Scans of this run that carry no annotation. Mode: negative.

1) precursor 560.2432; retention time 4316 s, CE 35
527.3763, 999; 255.1718, 496; 398.3828, 450; 254.0931, 417; 517.2415, 321; 543.1570, 321; 516.3995, 304; 515.3018, 293; 483.4337, 267; 273.1879, 226; 417.3975, 203; 342.1895, 196; 502.2579, 195; 525.5958, 195; 465.4919, 169; 441.3187, 147; 287.2108, 139; 530.4119, 129; 284.1069, 120; 179.1137, 115; 367.1994, 113; 431.1637, 108

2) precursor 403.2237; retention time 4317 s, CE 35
359.3320, 999; 357.2645, 104; 339.2964, 68; 276.2262, 64; 274.2501, 52

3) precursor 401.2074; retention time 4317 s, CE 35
357.2774, 999; 274.2693, 51; 314.3653, 45; 272.1693, 44; 203.1631, 42

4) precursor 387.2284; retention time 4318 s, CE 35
259.2939, 999; 344.3009, 889; 258.2158, 739; 343.2913, 380; 189.1065, 207; 222.1084, 157; 190.1265, 141; 300.3076, 124; 370.2939, 108; 342.2384, 97; 371.3838, 76; 273.2421, 71; 232.2254, 54; 272.2446, 54; 257.1595, 52; 167.1635, 52; 231.1543, 45; 152.9478, 43; 241.0821, 42

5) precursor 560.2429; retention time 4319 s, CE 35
517.3596, 999; 527.1984, 957; 254.1633, 949; 398.4560, 853; 515.2767, 739; 255.1764, 596; 543.2719, 562; 381.2413, 368; 313.2427, 324; 306.2684, 314; 327.3369, 301; 210.0776, 300; 529.6436, 270; 483.2957, 228; 411.2461, 212; 366.1707, 208; 383.3674, 197; 503.5746, 193; 457.1084, 191; 288.1222, 185; 525.4935, 185; 355.3552, 183

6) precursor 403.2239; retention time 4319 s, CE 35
359.2588, 999; 276.2470, 107; 357.2086, 98; 339.2131, 56

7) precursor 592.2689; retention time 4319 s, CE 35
550.3089, 999; 576.4267, 703; 516.3303, 378; 498.3727, 333; 484.2751, 322; 518.2697, 312; 575.7943, 262; 542.3640, 261; 272.1028, 195; 562.1328, 120; 415.1805, 114; 560.2230, 112; 510.2549, 97; 454.5363, 76; 178.8907, 63; 332.3010, 62; 544.4947, 60; 532.4020, 54; 351.3337, 50; 284.1535, 47; 500.2751, 46; 466.5516, 43

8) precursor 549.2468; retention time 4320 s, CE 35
306.1270, 999; 503.2947, 857; 497.4158, 477; 505.4383, 402; 531.3681, 388; 305.3173, 281; 287.7609, 270; 289.0753, 269; 341.1260, 238; 255.0396, 238; 383.2442, 235; 371.2624, 234; 530.5847, 202; 369.3996, 183; 307.1082, 169; 351.3563, 162; 257.2433, 156; 486.2040, 149; 526.8568, 107; 501.1236, 96; 179.1203, 90; 370.0533, 90

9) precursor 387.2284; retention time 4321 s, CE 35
258.1642, 999; 259.2151, 820; 344.3172, 662; 343.3308, 435; 189.1326, 195; 222.1563, 150; 301.2595, 120; 190.1331, 114; 261.2677, 107; 370.3564, 105; 260.2671, 88; 241.1993, 70; 327.3221, 67; 342.2122, 67; 257.0208, 67; 369.3570, 66; 326.2083, 64; 231.2602, 58; 192.0892, 56; 242.2224, 49; 215.1573, 47; 167.1529, 45

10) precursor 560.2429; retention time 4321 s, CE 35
527.3360, 999; 254.1719, 715; 543.3987, 548; 397.2751, 533; 398.3240, 522; 380.1798, 462; 517.2957, 309; 255.0987, 293; 514.9472, 251; 394.0795, 208; 542.5269, 188; 509.3714, 161; 211.0783, 160; 515.5893, 159; 444.0140, 153; 485.4421, 151; 352.3145, 149; 306.3561, 143; 174.9304, 131; 482.4250, 115; 385.0075, 109; 354.9465, 98

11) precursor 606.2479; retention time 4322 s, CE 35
562.3128, 999; 528.2720, 389; 588.2773, 367; 510.3624, 199; 564.2158, 140; 402.4473, 130; 546.3141, 115; 453.0995, 99; 269.2556, 91; 544.3723, 75; 270.2241, 60; 545.3118, 51; 554.0561, 50

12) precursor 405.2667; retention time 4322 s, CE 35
359.2943, 999; 341.3685, 389; 361.3977, 256; 387.2495, 99

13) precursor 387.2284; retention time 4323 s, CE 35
258.2192, 999; 259.3022, 812; 344.3464, 794; 222.1165, 402; 343.2449, 349; 300.2802, 200; 190.2107, 194; 189.1246, 191; 370.3275, 169; 301.3124, 152; 261.2823, 133; 342.2056, 105; 273.2795, 89; 326.3929, 80; 272.2133, 63; 260.2467, 58; 241.1723, 57; 242.1916, 53; 257.0630, 52; 153.0625, 46; 232.2906, 43; 327.2826, 41

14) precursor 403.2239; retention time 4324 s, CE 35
359.2662, 999; 341.3986, 209; 361.1931, 157; 387.2506, 97

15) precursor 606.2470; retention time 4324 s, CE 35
562.4544, 999; 588.3108, 458; 528.3365, 432; 564.2816, 251; 270.1078, 105; 546.2594, 105; 402.3861, 84; 269.2338, 72; 561.8051, 60; 474.3796, 59; 409.4446, 51; 436.4211, 47; 544.3740, 45; 384.2198, 44; 473.7730, 42; 453.2265, 41

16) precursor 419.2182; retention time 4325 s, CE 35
375.3592, 999; 373.0155, 270; 401.3664, 143; 247.2369, 93; 223.0962, 92; 355.3038, 63; 207.1849, 63; 291.0753, 52; 387.3137, 48; 358.1895, 48; 153.1237, 44; 329.1454, 42; 274.2467, 42

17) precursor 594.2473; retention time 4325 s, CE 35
576.2538, 999; 550.2101, 920; 516.2662, 183; 518.4732, 178; 542.3959, 170; 559.4370, 132; 272.1351, 128; 484.1807, 127; 498.1035, 122; 544.3162, 117; 562.5604, 86; 575.4676, 74; 473.7997, 54; 459.3596, 52; 532.2803, 43; 420.1410, 43

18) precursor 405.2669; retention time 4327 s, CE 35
359.2737, 999; 341.3547, 281; 387.2856, 178; 361.3334, 121; 373.4284, 50

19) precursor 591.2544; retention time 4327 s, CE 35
481.0584, 999; 545.2455, 262; 572.8890, 257; 443.1719, 141; 509.2980, 138; 487.2675, 116; 429.3281, 88; 574.3010, 79; 495.2983, 78; 561.1596, 72; 530.2236, 50; 401.1386, 46; 531.5177, 45; 547.2659, 45; 411.2974, 42; 502.9269, 40

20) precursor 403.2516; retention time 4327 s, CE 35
359.2904, 999; 357.3635, 125; 339.2452, 121; 276.3055, 70; 385.3401, 57

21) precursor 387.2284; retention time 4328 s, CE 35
258.2224, 999; 222.1489, 612; 343.3328, 555; 344.3029, 356; 300.2679, 266; 259.2040, 263; 189.1891, 198; 370.2995, 135; 260.2275, 109; 241.1406, 70; 301.2350, 63; 272.2135, 62; 326.3140, 61; 231.1453, 59; 204.1579, 48; 191.9919, 46; 190.1191, 45; 369.3181, 44; 371.3959, 43; 215.2105, 41

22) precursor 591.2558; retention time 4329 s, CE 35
481.1223, 999; 545.3878, 368; 572.8213, 323; 509.1024, 292; 555.2866, 178; 462.3504, 155; 556.1981, 116; 507.0789, 112; 529.1482, 99; 487.2012, 92; 379.3205, 76; 475.2747, 71; 381.3354, 69; 563.3051, 69; 327.2747, 66; 473.2845, 66; 557.2204, 61; 459.4102, 58; 387.2031, 57; 418.3705, 57; 389.1882, 51; 461.1025, 44

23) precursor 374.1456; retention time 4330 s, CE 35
355.4225, 999; 291.1819, 731; 294.2430, 681; 356.4197, 324; 208.1391, 205; 311.3555, 167; 292.2053, 160; 207.1368, 139; 330.1131, 136; 211.1802, 116; 338.1545, 75; 295.3591, 64; 337.3606, 59; 234.1688, 51; 161.9391, 51; 257.7398, 48; 217.2429, 47; 272.1953, 45; 259.1099, 43

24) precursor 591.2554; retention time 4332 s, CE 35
480.9758, 999; 573.0182, 312; 545.1586, 265; 563.4177, 254; 518.8191, 113; 509.2490, 98; 473.3837, 96; 411.4371, 86; 529.1157, 74; 475.0499, 71; 469.3137, 71; 345.2748, 70; 380.3993, 58; 512.9011, 54; 543.8936, 51; 391.2568, 49; 403.0683, 49; 395.2044, 48; 441.2014, 47; 448.0703, 41

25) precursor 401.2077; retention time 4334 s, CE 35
358.2635, 999; 357.2365, 237; 275.2661, 43

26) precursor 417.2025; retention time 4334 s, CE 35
373.2860, 999; 355.3865, 284; 371.1379, 112; 211.1628, 103; 221.9451, 98; 246.1573, 69; 353.3669, 59; 399.3196, 48; 290.3164, 47; 205.2295, 44

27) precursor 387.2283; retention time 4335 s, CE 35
222.0720, 999; 371.3045, 803; 223.1599, 765; 345.3591, 440; 301.3366, 329; 259.1815, 206; 344.3185, 159; 258.1605, 102; 343.2090, 85; 327.3564, 81; 370.3323, 78; 260.1334, 76; 204.1589, 66; 275.2634, 55; 178.0833, 50; 190.1145, 48; 326.1570, 42

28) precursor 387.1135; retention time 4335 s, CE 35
258.2858, 999; 343.3045, 650; 341.1600, 629; 189.1968, 188; 300.2557, 174; 257.1048, 151; 241.2180, 108; 369.3713, 103; 326.3867, 80; 231.2026, 70; 325.2081, 59; 272.2185, 40

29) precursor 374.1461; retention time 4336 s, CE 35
291.1836, 999; 209.2134, 699; 355.2543, 699; 294.3222, 611; 356.2847, 558; 312.3185, 164; 292.2851, 156; 329.9004, 151; 211.1557, 145; 337.3304, 113; 206.9044, 109; 227.2757, 92; 162.1248, 84; 340.2800, 77; 150.1584, 61; 113.8999, 50; 311.3078, 48; 203.2379, 47; 290.0200, 47; 226.2710, 46; 302.2540, 46; 270.3114, 46

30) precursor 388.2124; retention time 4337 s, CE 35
222.1024, 999; 371.3192, 914; 223.1698, 702; 345.3808, 492; 344.3535, 177; 259.3270, 162; 300.7283, 137; 343.0788, 88; 373.4361, 84; 258.2643, 82; 246.9930, 63; 205.1510, 55; 204.1271, 50

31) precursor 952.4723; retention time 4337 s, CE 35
934.4194, 999; 679.4012, 725; 645.5884, 632; 816.0178, 312; 823.4676, 294; 306.2388, 256; 661.4112, 199; 908.3630, 172; 935.5339, 147; 583.2420, 107; 627.4523, 92; 583.8517, 92; 571.6606, 82; 617.3088, 81; 814.4557, 76; 933.7767, 69; 832.2313, 51; 890.3963, 49; 633.6260, 47; 869.5604, 42

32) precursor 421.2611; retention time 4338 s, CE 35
357.3520, 999; 375.1731, 646; 389.0062, 245; 377.3154, 233; 337.3293, 136; 403.3047, 121; 303.2092, 113; 361.2635, 113; 274.1440, 96; 401.3608, 88; 391.1907, 76; 299.2858, 75; 362.4088, 71; 266.9921, 70; 291.2504, 65; 349.2834, 61; 404.2031, 44

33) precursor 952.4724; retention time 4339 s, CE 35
934.4309, 999; 645.4832, 904; 679.4909, 857; 816.2185, 487; 823.4236, 425; 814.5187, 145; 861.7001, 142; 709.8566, 138; 583.5001, 132; 661.4526, 126; 935.2637, 123; 744.2785, 100; 306.1147, 94; 457.5190, 71; 601.7297, 66; 609.6270, 58; 627.4848, 53; 788.2518, 50; 626.7188, 44; 676.2801, 42; 564.2712, 41; 643.2424, 40

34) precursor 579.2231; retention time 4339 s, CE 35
192.9633, 999; 561.4120, 582; 531.2948, 356; 273.2815, 330; 442.4153, 302; 564.3386, 248; 179.0780, 220; 385.4116, 203; 402.4322, 199; 371.3431, 135; 560.3135, 132; 175.0980, 122; 285.1226, 120; 425.2740, 97; 482.0924, 87; 368.4043, 87; 499.3696, 83; 535.4743, 82; 465.2488, 82; 355.2338, 79; 253.1803, 78; 357.4132, 74

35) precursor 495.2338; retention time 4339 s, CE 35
431.0414, 999; 449.1701, 904; 457.2405, 397; 451.1706, 190; 459.8432, 183; 417.2293, 144; 476.9482, 110; 448.4903, 92; 399.4314, 82; 478.4840, 78; 403.3994, 72; 306.3376, 68; 321.3785, 66; 458.3056, 64; 426.7250, 64; 287.0250, 60; 452.3366, 59; 209.0604, 55; 381.4470, 54; 406.3181, 54; 357.1218, 50; 348.3790, 50

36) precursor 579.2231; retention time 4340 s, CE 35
537.4177, 999; 493.5094, 221; 536.7999, 85

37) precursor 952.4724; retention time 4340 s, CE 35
935.4892, 999; 680.3940, 613; 646.4960, 558; 679.4525, 511; 801.2300, 430; 934.3804, 401; 645.5582, 320; 824.6304, 303; 583.6375, 235; 823.5458, 228; 815.3844, 212; 625.2179, 180; 909.5496, 152; 833.2055, 145; 817.1830, 135; 917.5624, 125; 306.0211, 124; 814.6762, 112; 876.9958, 104; 584.3085, 104; 662.4807, 83; 789.3885, 72

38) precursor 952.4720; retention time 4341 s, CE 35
645.5356, 999; 679.4666, 862; 934.4711, 840; 583.4536, 329; 823.4196, 244; 306.0408, 228; 816.1732, 185; 814.5359, 77; 617.5984, 68; 815.1976, 67; 564.4307, 61; 788.3199, 60; 609.2760, 56; 661.4196, 50; 757.2001, 50

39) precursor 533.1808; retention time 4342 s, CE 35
515.3438, 999; 497.3848, 634; 193.0636, 470; 487.2797, 399; 391.4490, 304; 515.9468, 301; 413.0135, 278; 435.2844, 270; 461.1317, 179; 473.3203, 157; 398.3875, 154; 287.2372, 152; 174.9898, 130; 489.9249, 126; 488.1511, 122; 459.3959, 121; 453.7224, 119; 381.1103, 99; 450.2443, 86; 479.3683, 76; 491.3050, 74; 415.3879, 74

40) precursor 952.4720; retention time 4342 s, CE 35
935.3204, 999; 679.3686, 496; 680.4194, 464; 645.6204, 322; 646.5993, 281; 824.0071, 265; 306.1538, 251; 934.3938, 250; 801.4672, 231; 815.4058, 204; 584.5411, 185; 625.3509, 139; 789.4194, 112; 817.3770, 105; 662.4584, 90; 823.2503, 79; 859.9734, 77; 583.5505, 75; 307.2476, 71; 288.0740, 70; 909.4769, 67; 628.3781, 66

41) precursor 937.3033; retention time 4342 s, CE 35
799.2845, 999; 773.3272, 76; 635.2819, 60

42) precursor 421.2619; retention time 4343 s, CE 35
357.3378, 999; 375.4039, 494; 377.3313, 450; 389.2214, 446; 403.1855, 390; 339.4175, 277; 341.1474, 241; 327.2063, 225; 227.2112, 185; 363.2174, 164; 301.2457, 147; 405.3369, 136; 404.4955, 126; 365.3097, 121; 322.2249, 105; 321.3448, 89; 356.0549, 86; 379.2279, 86; 225.0723, 62; 343.3463, 61; 182.9223, 61; 380.0466, 55

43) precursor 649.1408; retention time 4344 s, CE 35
605.1816, 999; 631.3728, 158; 254.9817, 116; 542.9206, 99; 590.4025, 70; 487.4150, 62; 613.1829, 51; 272.2451, 51; 619.4487, 50; 569.3971, 49; 612.2953, 49; 419.1352, 44; 501.1431, 40

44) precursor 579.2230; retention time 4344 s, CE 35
193.1035, 999; 561.3807, 722; 564.2805, 272; 531.2385, 230; 174.9963, 225; 353.2200, 207; 557.4193, 163; 532.7321, 147; 307.2224, 125; 560.4810, 115; 355.1593, 106; 543.2778, 91; 534.4313, 87; 424.4611, 85; 299.1569, 78; 427.2348, 77; 178.1850, 73; 253.0420, 72; 380.1395, 66; 376.3560, 60; 546.4463, 58; 367.1635, 54

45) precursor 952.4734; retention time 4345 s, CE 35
935.4295, 999; 801.2971, 582; 680.3837, 564; 646.5533, 488; 679.3022, 364; 645.4484, 326; 934.6945, 307; 306.1412, 227; 625.2440, 226; 833.2554, 218; 824.5896, 166; 789.3691, 133; 936.5073, 108; 815.6078, 106; 860.3821, 104; 662.6113, 102; 627.3964, 99; 917.7793, 96; 909.5474, 93; 584.4779, 93; 307.1046, 80; 681.0676, 76

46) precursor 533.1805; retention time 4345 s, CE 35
515.4294, 999; 496.0887, 607; 489.2722, 497; 192.9741, 383; 497.1592, 359; 267.3331, 358; 438.4599, 325; 353.0352, 263; 473.2644, 182; 470.3647, 171; 498.3159, 162; 488.0641, 141; 371.2023, 130; 300.8619, 127; 415.4645, 127; 495.2652, 125; 413.0528, 118; 441.3000, 110; 445.6653, 107; 475.8204, 106; 530.9822, 98; 487.1100, 96

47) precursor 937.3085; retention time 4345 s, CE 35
799.3570, 999

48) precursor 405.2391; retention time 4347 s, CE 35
361.3332, 999; 359.2566, 549; 341.3643, 124; 343.2986, 64; 278.1205, 56; 233.1728, 55; 387.2210, 53

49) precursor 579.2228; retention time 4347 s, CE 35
192.9793, 999; 561.2867, 458; 355.2484, 215; 564.2812, 190; 531.4239, 161; 179.1971, 147; 175.0338, 134; 338.2584, 123; 353.0696, 105; 381.0757, 68; 319.3897, 67; 285.1425, 66; 299.2186, 65; 273.2037, 49; 300.3311, 47; 385.2764, 46; 337.3906, 44; 252.9589, 43; 427.2285, 43; 483.8090, 43; 321.0540, 42; 519.0555, 40

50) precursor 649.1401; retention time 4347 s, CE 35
605.2294, 999; 627.3046, 88; 604.5947, 76; 611.0587, 75; 553.0026, 62; 603.4069, 49; 631.4907, 45; 622.0343, 44; 448.3232, 43; 189.0027, 42; 521.5549, 41

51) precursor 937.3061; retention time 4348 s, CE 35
799.2985, 999

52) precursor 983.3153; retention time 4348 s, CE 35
845.2961, 999; 939.5406, 790; 795.4332, 780; 666.6102, 552; 847.1024, 471; 950.5897, 431; 684.5760, 419; 965.4642, 370; 854.8914, 318; 898.1001, 304; 757.1525, 301; 906.3729, 257; 563.2837, 248; 733.4361, 241; 811.1887, 191; 675.5328, 185; 781.1647, 181; 517.3506, 176; 735.8258, 172; 931.5452, 153; 816.5609, 151; 582.4305, 135

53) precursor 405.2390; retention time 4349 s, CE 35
361.3153, 999; 359.2699, 335; 233.2423, 87; 278.1564, 65; 343.3039, 60

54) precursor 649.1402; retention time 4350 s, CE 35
605.3352, 999; 604.0250, 61; 613.2226, 53; 348.2758, 51; 337.3259, 51; 442.3323, 49; 630.4405, 46; 565.6929, 43; 622.4011, 42

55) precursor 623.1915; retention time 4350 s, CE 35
503.1761, 999; 459.2567, 140; 579.2352, 113; 217.1515, 94; 427.3391, 72; 429.3242, 62; 444.2590, 53

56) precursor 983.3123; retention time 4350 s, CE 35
965.4658, 999; 929.5101, 971; 936.6643, 942; 964.4808, 908; 951.6665, 622; 920.6429, 570; 906.8259, 485; 866.9559, 469; 665.6337, 458; 938.8165, 412; 767.6003, 349; 605.3467, 318; 380.3778, 294; 843.2859, 289; 675.3253, 279; 707.4827, 268; 493.0515, 267; 491.4478, 240; 961.1472, 208; 836.7208, 185; 909.4167, 177; 939.6343, 146

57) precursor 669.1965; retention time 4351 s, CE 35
625.1920, 999; 514.8777, 703; 470.9980, 701; 569.6843, 647; 453.0616, 630; 573.4379, 628; 651.5327, 490; 623.2230, 460; 486.3612, 454; 654.0585, 434; 639.5051, 402; 567.2398, 375; 660.4865, 305; 637.5357, 303; 310.1226, 214; 501.2797, 210; 571.6100, 210; 609.6236, 201; 552.0172, 178; 626.1755, 173; 621.3793, 172; 606.1228, 167

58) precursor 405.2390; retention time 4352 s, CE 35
361.2726, 999; 359.2279, 204; 233.1442, 90; 278.2585, 71

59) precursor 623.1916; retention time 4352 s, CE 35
503.1835, 999; 459.1735, 220; 579.1974, 125; 217.1170, 83; 604.3618, 81; 427.3384, 79; 429.2802, 60; 570.3098, 45

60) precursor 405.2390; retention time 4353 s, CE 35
362.3039, 999; 361.3438, 461; 360.1905, 165; 344.3352, 56; 233.2085, 46; 279.2130, 41

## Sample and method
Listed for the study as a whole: Petroselinum crispum, blank sample
Instrument: LTQ-FT (Thermo Fisher Scientific)
This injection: tissue: root; organism: Petroselinum crispum; cultivar: Paramount; treatment: cultivation shelf grown
Title: LC-MS analysis of parsley
Repository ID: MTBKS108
